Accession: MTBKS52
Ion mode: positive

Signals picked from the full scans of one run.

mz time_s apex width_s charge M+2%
148.966 5 2.6e0 6 - -
111.027 6 8.1e0 5 - -
135.953 7 1.3e1 4 - -
118.946 7 1.2e1 7 - -
275.894 7 6.1e0 4 - -
109.965 7 4.1e0 2 - -
142.977 8 1.1e1 6 - -
128.953 8 3.8e1 5 - -
128.033 10 6.1e0 7 - -
101.044 10 4.1e0 3 - -
140.963 10 7.1e0 8 - -
158.965 11 6.1e1 7 - -
101.974 11 5.1e0 3 - -
102.013 11 4.1e0 4 - -
163.942 12 1.1e1 2 - -
117.938 12 1.9e1 6 - -
223.075 14 6.1e0 6 - -
249.037 14 3.0e0 5 - -
111.984 15 5.1e0 3 - -
114.072 16 1.3e1 4 - -
118.956 17 9.1e0 4 - -
149.055 17 9.0e0 5 - -
112.957 18 1.2e1 4 - -
128.956 18 4.4e1 8 - -
182.986 18 1.4e1 5 - -
146.934 18 4.1e0 4 - -
117.942 19 2.1e1 6 - -
107.953 19 1.3e1 7 - -
258.871 19 9.1e0 3 - -
149.955 19 6.4e0 5 - -
100.930 20 4.1e0 4 - -
118.951 20 1.0e1 6 - -
111.033 20 9.1e0 4 - -
153.968 20 4.1e0 5 - -
164.100 20 3.0e0 4 - -
130.971 21 4.1e1 5 - -
145.932 21 1.4e1 4 - -
114.078 22 1.2e1 7 - -
101.047 22 6.1e0 3 - -
111.972 23 3.0e0 3 - -
113.970 23 4.4e1 3 - -
135.947 23 1.4e1 5 - -
147.048 24 6.1e0 3 - -
143.967 25 2.2e1 4 - -
111.966 26 5.7e0 9 - -
110.971 26 2.0e0 4 - -
158.967 26 7.6e1 23 - -
258.895 26 1.0e1 5 - -
146.943 26 6.8e0 9 - -
163.942 27 8.1e0 5 - -
102.094 27 6.1e0 4 - -
103.955 27 2.0e0 7 - -
149.955 27 1.5e1 6 - -
195.920 28 1.2e1 5 - -
139.028 28 9.4e0 3 - -
140.969 28 4.9e0 8 - -
171.165 28 4.3e0 4 - -
117.935 29 2.4e1 4 - -
111.039 30 1.2e1 3 - -
107.952 30 1.2e1 5 - -
241.895 31 6.1e0 6 - -
193.064 31 4.1e0 3 - -
114.967 31 7.7e0 4 - -
129.055 33 4.7e0 3 - -
130.973 33 4.5e1 8 - -
114.973 33 1.1e1 10 - -
149.041 33 1.0e1 3 - -
125.973 33 4.1e0 4 - -
112.963 35 8.1e0 4 - -
118.940 35 8.1e0 4 - -
145.940 37 3.0e1 5 - -
144.956 37 3.0e0 5 - -
117.940 38 3.0e1 9 - -
149.955 38 1.3e1 3 - -
107.953 38 1.2e1 6 - -
131.928 38 4.1e0 4 - -
124.958 38 3.0e0 4 - -
100.936 39 4.1e0 2 - -
153.133 39 2.0e0 2 - -
146.169 41 3.2e1 3 - -
556.864 42 5.2e1 4 - -
442.881 42 3.5e1 4 - -
110.266 42 3.1e1 2 - -
131.039 42 8.8e0 4 - -
528.901 43 7.0e1 2 - -
555.875 43 5.4e1 3 - -
123.042 43 5.3e1 5 - -
255.948 43 5.3e1 4 - -
133.006 43 4.4e1 4 - -
297.950 43 4.3e1 4 - -
218.994 43 2.2e1 3 - -
650.846 43 1.2e1 3 - -
112.971 43 6.7e1 4 - -
674.845 43 4.4e1 3 - -
115.992 43 3.6e1 3 - -
500.903 43 3.5e1 3 - -
646.819 44 1.4e1 4 - -
1198.473 47 7.8e1 2 - -
954.553 47 1.0e2 2 - -
299.001 50 7.2e1 3 - -
120.070 51 7.2e1 4 - -
131.056 51 6.9e1 4 - -
249.049 53 5.0e1 4 - -
203.061 53 9.0e1 4 - -
161.099 55 8.8e1 6 - -
139.048 55 4.9e1 4 - -
109.033 56 9.2e1 2 - -
133.065 56 6.3e1 5 - -
462.194 56 5.0e1 4 - -
441.113 57 8.0e1 4 - -
712.711 57 8.0e1 4 - -
134.052 57 7.7e1 7 - -
136.069 57 7.1e1 2 - -
448.172 57 4.7e1 4 - -
576.104 57 8.4e1 5 - -
384.093 58 9.7e1 5 - -
558.093 58 7.8e1 4 - -
673.200 58 6.6e1 4 - -
337.597 58 1.8e1 3 - -
503.223 59 8.3e1 3 - -
106.052 59 2.1e1 4 - -
162.088 59 1.9e1 2 - -
875.106 59 1.3e1 5 - -
247.049 59 5.2e1 7 - -
219.038 60 1.4e1 2 - -
517.019 60 9.7e1 6 - -
495.023 61 7.2e1 5 - -
277.974 62 5.0e1 4 - -
322.955 63 1.6e1 4 - -
163.064 63 1.0e1 4 - -
116.080 64 8.1e0 5 - -
248.996 65 8.1e0 4 - -
185.014 66 7.9e1 3 - -
264.011 66 1.4e1 4 - -
414.026 66 5.1e0 5 - -
593.022 66 4.3e0 4 - -
322.135 68 8.3e0 3 - -
247.054 69 2.4e1 4 - -
104.068 69 9.5e0 2 - -
281.049 69 5.1e0 3 - -
129.023 70 3.3e1 4 - -
131.047 70 1.7e1 6 - -
143.037 70 1.0e1 4 - -
175.029 71 1.4e1 5 - -
134.044 71 1.2e1 7 - -
152.058 71 1.0e1 4 - -
141.024 71 7.9e1 6 - -
177.044 71 7.9e1 5 - -
230.988 71 2.8e1 4 - -
102.058 71 1.4e1 7 - -
495.014 72 3.3e1 4 - -
435.990 72 1.4e1 4 - -
259.970 72 1.0e1 3 - -
101.049 72 7.0e0 5 - -
127.039 73 2.5e1 6 - -
148.066 73 3.9e1 7 - -
149.958 73 1.0e1 5 - -
143.972 73 7.1e0 4 - -
157.015 74 1.7e1 4 - -
494.029 74 7.1e0 4 - -
131.936 74 5.1e0 5 - -
263.026 75 4.1e1 4 - -
158.964 75 2.5e1 4 - -
131.039 75 1.0e1 3 - -
186.961 76 9.4e0 6 - -
105.114 76 4.1e0 4 - -
139.041 76 1.2e1 3 - -
101.044 77 9.1e0 5 - -
139.025 77 8.1e0 4 - -
136.069 78 4.8e1 3 - -
101.028 78 1.3e1 4 - -
127.043 78 2.4e1 4 - -
394.038 78 4.4e0 4 - -
104.111 79 5.4e1 10 - -
189.064 80 1.0e1 5 - -
276.003 80 2.4e1 5 - -
117.943 81 1.1e1 4 - -
170.011 81 5.1e0 2 - -
113.022 81 1.8e1 5 - -
143.035 81 1.8e1 3 - -
125.024 81 1.6e1 4 - -
322.578 81 1.1e1 3 - -
104.106 82 4.5e1 3 - -
141.020 82 1.2e1 4 - -
141.966 83 5.2e1 8 - -
113.963 83 2.4e1 5 - -
139.018 83 6.1e0 3 - -
158.969 84 3.6e1 4 - -
117.937 85 9.1e0 4 - -
133.035 85 9.6e1 4 - -
115.037 85 1.0e1 10 - -
514.115 85 7.1e0 4 - -
110.015 85 5.1e0 5 - -
325.025 85 4.4e0 5 - -
114.077 86 1.3e1 4 - -
112.954 86 3.0e0 5 - -
141.968 87 4.3e1 5 - -
182.973 88 5.1e0 5 - -
449.984 88 9.2e1 3 - -
123.010 88 2.4e1 2 - -
